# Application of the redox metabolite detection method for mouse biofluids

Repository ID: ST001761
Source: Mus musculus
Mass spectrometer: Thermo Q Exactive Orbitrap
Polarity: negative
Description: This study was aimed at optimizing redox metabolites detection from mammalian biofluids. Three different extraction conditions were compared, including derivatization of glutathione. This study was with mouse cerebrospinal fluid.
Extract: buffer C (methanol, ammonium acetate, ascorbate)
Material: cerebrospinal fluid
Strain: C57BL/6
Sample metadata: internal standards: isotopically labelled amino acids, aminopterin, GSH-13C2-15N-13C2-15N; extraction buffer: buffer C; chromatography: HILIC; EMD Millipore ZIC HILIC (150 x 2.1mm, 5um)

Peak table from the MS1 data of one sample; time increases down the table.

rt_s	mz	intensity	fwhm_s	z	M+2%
496	330.020	3.5e4	5	-	-
496	325.095	3.3e4	9	-	-
496	297.023	3.1e4	14	-	-
496	199.098	3.1e4	38	-	-
496	155.035	2.3e4	11	-	-
496	363.057	2.2e4	15	-	-
496	347.043	2.2e4	11	-	-
497	390.037	7.7e4	15	-	-
498	293.176	1.3e5	35	-	-
498	404.045	1.1e5	20	1	-
498	222.992	8.7e4	18	-	-
498	357.032	5.8e4	14	-	-
498	381.085	5.1e4	9	-	-
498	617.071	4.0e4	14	-	-
498	571.065	3.2e4	11	-	-
498	372.972	3.1e4	20	-	-
498	111.045	3.1e4	6	-	-
498	391.053	2.9e4	12	-	-
498	370.063	2.7e4	12	-	-
498	155.072	2.6e4	18	-	-
498	162.013	2.5e4	8	-	-
499	358.040	1.9e5	12	1	-
499	381.049	1.6e5	5	-	-
499	380.065	1.0e5	5	-	-
499	212.018	5.5e4	21	-	-
499	378.037	5.2e4	9	-	-
499	344.031	5.1e4	15	-	-
499	389.053	4.7e4	6	-	-
499	332.063	4.5e4	5	-	-
499	152.036	4.4e4	41	-	-
499	142.015	4.0e4	11	-	-
499	159.103	3.5e4	8	-	-
499	589.075	2.9e4	21	-	-
499	306.985	2.7e4	5	-	-
499	365.043	2.6e4	5	-	-
499	319.068	2.5e4	14	-	-
499	426.070	2.3e4	6	-	-
499	231.999	2.3e4	5	-	-
499	161.046	2.3e4	8	-	-
499	375.038	2.2e4	5	-	-
